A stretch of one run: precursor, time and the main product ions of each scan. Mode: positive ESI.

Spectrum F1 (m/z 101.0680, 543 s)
strong (>30%): 101.070
medium (5-30%): 98.009
weak (<5%): 83.085 98.992

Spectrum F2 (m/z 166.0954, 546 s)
strong (>30%): 124.087 166.097
medium (5-30%): 122.083 125.071 126.069 148.088
weak (<5%): 115.968 123.160 141.073 149.091

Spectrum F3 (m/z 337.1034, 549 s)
strong (>30%): 337.105
medium (5-30%): 169.027
weak (<5%): 123.074 206.912 226.953 236.961 268.297 295.200 304.159 308.878

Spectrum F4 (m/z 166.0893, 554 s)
strong (>30%): 124.087
medium (5-30%): 123.091 125.078
weak (<5%): 82.024 84.063 95.058 108.037 120.076 120.948 133.961

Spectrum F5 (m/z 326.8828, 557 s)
strong (>30%): 90.977 158.965
medium (5-30%): 197.082 203.170
weak (<5%): 115.965 185.892 192.035 194.869 259.073 282.823

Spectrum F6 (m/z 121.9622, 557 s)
strong (>30%): 121.965
medium (5-30%): 108.071

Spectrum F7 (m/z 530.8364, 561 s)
strong (>30%): 226.952
medium (5-30%): 90.978 158.966 190.907 192.904 244.858 285.107 322.984 487.963 529.290

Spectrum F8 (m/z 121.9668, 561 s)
strong (>30%): 121.964 122.097
medium (5-30%): 122.047 122.066

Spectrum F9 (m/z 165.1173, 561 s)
strong (>30%): 124.086
medium (5-30%): 85.075 121.079 149.085
weak (<5%): 83.060 107.058 119.974 125.080 138.100 148.086

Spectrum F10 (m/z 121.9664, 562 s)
strong (>30%): 121.966
medium (5-30%): 116.970

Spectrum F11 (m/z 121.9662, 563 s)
strong (>30%): 121.967
medium (5-30%): 122.074 122.096

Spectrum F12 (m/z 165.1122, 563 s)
strong (>30%): 124.085 165.111
medium (5-30%): 84.044 88.999 118.044 125.073 148.081 149.081
weak (<5%): 96.857 122.053

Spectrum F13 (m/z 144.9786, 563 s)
strong (>30%): 121.966
medium (5-30%): 123.964 131.960 144.980
weak (<5%): 85.039 103.939 117.981 122.969

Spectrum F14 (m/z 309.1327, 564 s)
strong (>30%): 80.948 151.097 168.036 174.056 194.096 206.092 211.064 213.979 263.956 307.210

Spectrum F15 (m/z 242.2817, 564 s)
strong (>30%): 242.282
medium (5-30%): 107.965 173.990 184.887 220.865
weak (<5%): 85.085 85.103 174.013 200.086 215.085

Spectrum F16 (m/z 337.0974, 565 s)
strong (>30%): 152.005 169.036 244.049 280.160 295.012 297.186 333.987 334.882 335.090 335.181

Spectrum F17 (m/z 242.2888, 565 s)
strong (>30%): 85.100 172.075 184.992 195.980 201.107
medium (5-30%): 175.030

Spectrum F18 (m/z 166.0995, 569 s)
strong (>30%): 124.086 166.096
medium (5-30%): 84.043 125.070 125.090 148.088
weak (<5%): 107.935 126.075 151.012

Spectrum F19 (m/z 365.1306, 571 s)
strong (>30%): 90.977 365.135
medium (5-30%): 96.921 141.089 158.964 159.966 176.973 184.869 298.972 307.144

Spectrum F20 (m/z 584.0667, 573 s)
strong (>30%): 80.949 90.975 226.950 263.966 299.130 582.366
medium (5-30%): 415.928 494.906 535.902 559.372

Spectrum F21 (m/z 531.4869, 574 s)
strong (>30%): 226.951 531.488
medium (5-30%): 90.976 158.964 190.903 254.131 362.928
weak (<5%): 190.967 263.059 351.127

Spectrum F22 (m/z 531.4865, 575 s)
strong (>30%): 226.951 531.486
medium (5-30%): 90.976 158.965
weak (<5%): 184.889 218.918 296.895 316.885 380.043 529.385

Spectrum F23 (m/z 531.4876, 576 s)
strong (>30%): 531.486
medium (5-30%): 158.963 226.951
weak (<5%): 90.975 190.904 216.922 225.033 228.959 362.924 529.382

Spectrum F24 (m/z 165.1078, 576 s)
strong (>30%): 124.088
medium (5-30%): 83.053 84.043 106.108 107.061 123.063 124.042 139.009 149.070 150.099

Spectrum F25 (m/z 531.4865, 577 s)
strong (>30%): 226.954 531.486
medium (5-30%): 90.978 158.964
weak (<5%): 226.919 261.068 291.073 300.973 362.932 394.046

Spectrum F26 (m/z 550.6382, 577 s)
strong (>30%): 298.352
medium (5-30%): 107.972 137.060 158.962 216.930 226.919 226.950 331.818 443.679 548.515

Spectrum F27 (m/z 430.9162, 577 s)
strong (>30%): 90.976 226.951
medium (5-30%): 105.003 137.055 158.967 169.035 184.888 428.302 429.280 429.315

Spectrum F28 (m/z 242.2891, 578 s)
strong (>30%): 242.285
medium (5-30%): 85.063 86.105 90.972 107.966
weak (<5%): 87.977 113.132 132.082 175.017

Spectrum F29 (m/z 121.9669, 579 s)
strong (>30%): 121.964 122.095
medium (5-30%): 121.073 122.066

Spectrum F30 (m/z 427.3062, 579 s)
strong (>30%): 90.976 158.962 226.952 427.301
medium (5-30%): 90.957 138.126 160.984 184.886 190.897 425.238

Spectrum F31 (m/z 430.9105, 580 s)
strong (>30%): 90.978 226.952
medium (5-30%): 158.962 163.003 216.926 227.951 228.958 428.300 429.285 429.319

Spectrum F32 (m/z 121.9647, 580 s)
strong (>30%): 121.968 122.095
medium (5-30%): 121.039 121.086 122.016 122.072

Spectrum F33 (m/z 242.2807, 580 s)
strong (>30%): 242.283
medium (5-30%): 85.102 90.979 93.038 107.969 158.966 174.056 184.089 195.974
weak (<5%): 83.083

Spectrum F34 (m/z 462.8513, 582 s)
strong (>30%): 90.977 158.964 226.951
medium (5-30%): 226.068 227.965 283.983 321.135 327.867 368.948 394.953

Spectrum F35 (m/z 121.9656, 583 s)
strong (>30%): 121.965
medium (5-30%): 79.052

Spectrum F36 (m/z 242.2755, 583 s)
strong (>30%): 85.100 107.044 107.965 123.074 170.973 184.978
medium (5-30%): 190.986

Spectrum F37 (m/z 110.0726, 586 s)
strong (>30%): 110.073
medium (5-30%): 88.005 93.044 93.071 100.015 106.017

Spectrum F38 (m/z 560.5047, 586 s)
strong (>30%): 560.497
medium (5-30%): 90.973 158.963 226.951 255.976 558.470
weak (<5%): 227.954 241.109 268.971 558.283

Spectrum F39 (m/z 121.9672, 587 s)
strong (>30%): 121.966
medium (5-30%): 83.059

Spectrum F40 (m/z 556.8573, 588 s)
strong (>30%): 90.978 133.095 179.030 203.071 216.925 226.946 279.158 420.878 553.337 554.364

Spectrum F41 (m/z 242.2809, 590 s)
strong (>30%): 242.284
medium (5-30%): 107.966
weak (<5%): 80.947 143.070 172.981 173.022 173.989 175.956 195.975 227.202

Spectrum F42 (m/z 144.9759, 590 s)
strong (>30%): 121.965
medium (5-30%): 131.960
weak (<5%): 98.949 122.063 122.969 123.938 123.967

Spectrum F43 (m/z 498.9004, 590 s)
strong (>30%): 90.977 226.952
medium (5-30%): 158.963 166.831 171.176 294.947 301.907 362.923 453.285 497.256

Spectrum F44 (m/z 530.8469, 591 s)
strong (>30%): 226.949
medium (5-30%): 90.975 158.962 172.999 227.955 316.961 362.919 362.950 528.319
weak (<5%): 421.813

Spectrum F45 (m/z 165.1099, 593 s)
strong (>30%): 124.086 165.113
medium (5-30%): 80.035 81.042 82.065 120.985 125.068 148.090 149.916
weak (<5%): 84.043

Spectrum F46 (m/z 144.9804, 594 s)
strong (>30%): 121.966
medium (5-30%): 123.966 131.962 144.981
weak (<5%): 132.952

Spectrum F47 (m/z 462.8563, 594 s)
strong (>30%): 90.977 158.966 226.950
medium (5-30%): 159.969 195.970 222.047 223.953 233.030 306.139 368.953

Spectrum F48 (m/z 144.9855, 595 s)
strong (>30%): 121.966
medium (5-30%): 123.966 131.963 144.982
weak (<5%): 103.955 122.972 130.054 131.931 133.961

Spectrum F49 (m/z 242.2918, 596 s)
strong (>30%): 85.095 87.978 127.147 158.963 175.029 175.951 213.982 226.128

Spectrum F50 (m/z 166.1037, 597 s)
strong (>30%): 124.086
medium (5-30%): 83.062 125.082 148.085
weak (<5%): 80.947 122.086 126.068 134.974 149.083 152.001

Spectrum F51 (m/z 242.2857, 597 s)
strong (>30%): 85.101 90.976 107.966 158.968 188.105 200.081 214.081 214.135

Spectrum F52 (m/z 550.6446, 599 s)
strong (>30%): 298.347
medium (5-30%): 129.990 150.046 154.993 158.967 212.000 226.953 276.050 295.001 412.796

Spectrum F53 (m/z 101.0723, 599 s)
strong (>30%): 101.069
weak (<5%): 83.087

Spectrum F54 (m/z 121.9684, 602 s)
strong (>30%): 121.968
medium (5-30%): 82.937 83.058 98.947 108.069

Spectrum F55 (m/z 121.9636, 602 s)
strong (>30%): 121.965
weak (<5%): 106.071

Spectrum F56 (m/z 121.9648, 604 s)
strong (>30%): 121.966
weak (<5%): 103.957

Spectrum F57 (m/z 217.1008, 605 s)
strong (>30%): 80.947 90.977 121.094 160.093 199.117 201.088
medium (5-30%): 148.937

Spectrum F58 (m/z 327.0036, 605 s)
strong (>30%): 90.976 158.964
weak (<5%): 91.978 105.003 162.992 165.111 188.975 250.125 258.968 300.110

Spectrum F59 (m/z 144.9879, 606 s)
strong (>30%): 121.965
medium (5-30%): 131.961
weak (<5%): 117.980 122.967 123.962

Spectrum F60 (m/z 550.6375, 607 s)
strong (>30%): 550.629
medium (5-30%): 298.347
weak (<5%): 90.976 158.965 210.127 216.924 226.953 298.286 299.349 548.621

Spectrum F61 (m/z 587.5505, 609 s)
strong (>30%): 587.547
medium (5-30%): 147.001 226.949 251.036 282.281 352.901 448.979 454.978 523.149 585.415

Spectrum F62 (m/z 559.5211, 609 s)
strong (>30%): 87.040 90.977 158.960 163.105 226.949 273.043 352.899 354.973 420.884 515.337

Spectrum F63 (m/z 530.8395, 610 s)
strong (>30%): 226.952
medium (5-30%): 90.976 103.015 120.989 133.092 156.013 158.962 226.920 268.164
weak (<5%): 216.915

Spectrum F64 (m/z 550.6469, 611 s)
strong (>30%): 216.924 298.346
medium (5-30%): 158.971 243.941 275.013 296.329 298.286 299.349 349.167 547.343

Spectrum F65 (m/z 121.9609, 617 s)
strong (>30%): 121.967 122.097
medium (5-30%): 121.064 121.949 122.070

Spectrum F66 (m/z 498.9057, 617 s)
strong (>30%): 158.965 226.951
medium (5-30%): 87.051 90.976 184.888 206.906 294.958 362.943 497.352
weak (<5%): 227.962

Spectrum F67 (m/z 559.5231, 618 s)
strong (>30%): 559.519
medium (5-30%): 90.977 158.961 190.018 226.951 321.147
weak (<5%): 80.948 323.043 352.804 433.784

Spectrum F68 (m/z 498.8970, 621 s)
strong (>30%): 158.963 226.952
medium (5-30%): 90.977 176.973 184.889 226.922 228.959 362.922 453.279 496.752

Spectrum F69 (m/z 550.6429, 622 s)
strong (>30%): 298.346
medium (5-30%): 90.977 215.028 226.945 243.944 299.349 436.988 482.982 509.345 535.568

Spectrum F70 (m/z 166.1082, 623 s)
strong (>30%): 124.086
medium (5-30%): 84.045 107.047 124.913 125.084 148.087
weak (<5%): 83.059 86.057 96.077 126.008

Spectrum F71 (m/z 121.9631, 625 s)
strong (>30%): 121.966
medium (5-30%): 86.989
weak (<5%): 82.040

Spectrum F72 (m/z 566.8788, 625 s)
strong (>30%): 226.950 264.268 282.276 362.921 430.917
medium (5-30%): 90.977 158.961 309.327 548.525 563.373

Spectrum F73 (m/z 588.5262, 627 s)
strong (>30%): 111.004 184.886 195.976 224.979 226.949 235.963 263.960 354.891 420.948 586.423

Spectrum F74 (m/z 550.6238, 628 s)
strong (>30%): 550.628
medium (5-30%): 298.348
weak (<5%): 90.975 158.962 264.276 275.912 276.947 299.325 450.030 548.543

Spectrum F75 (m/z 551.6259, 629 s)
strong (>30%): 298.344 551.629
medium (5-30%): 299.349
weak (<5%): 189.054 191.060 226.948 279.150 472.302 548.604 549.362

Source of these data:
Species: Homo sapiens
Acquired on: impact
Preparation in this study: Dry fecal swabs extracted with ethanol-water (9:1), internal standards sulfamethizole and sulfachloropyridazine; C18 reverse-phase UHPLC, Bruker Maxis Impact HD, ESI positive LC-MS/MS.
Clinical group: healthy
Extract: ethanol-water (9:1)
Method: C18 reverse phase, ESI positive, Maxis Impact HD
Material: feces
Time: day 2
Project: Malawi Legume Study
Tags: Stool, metabolomics
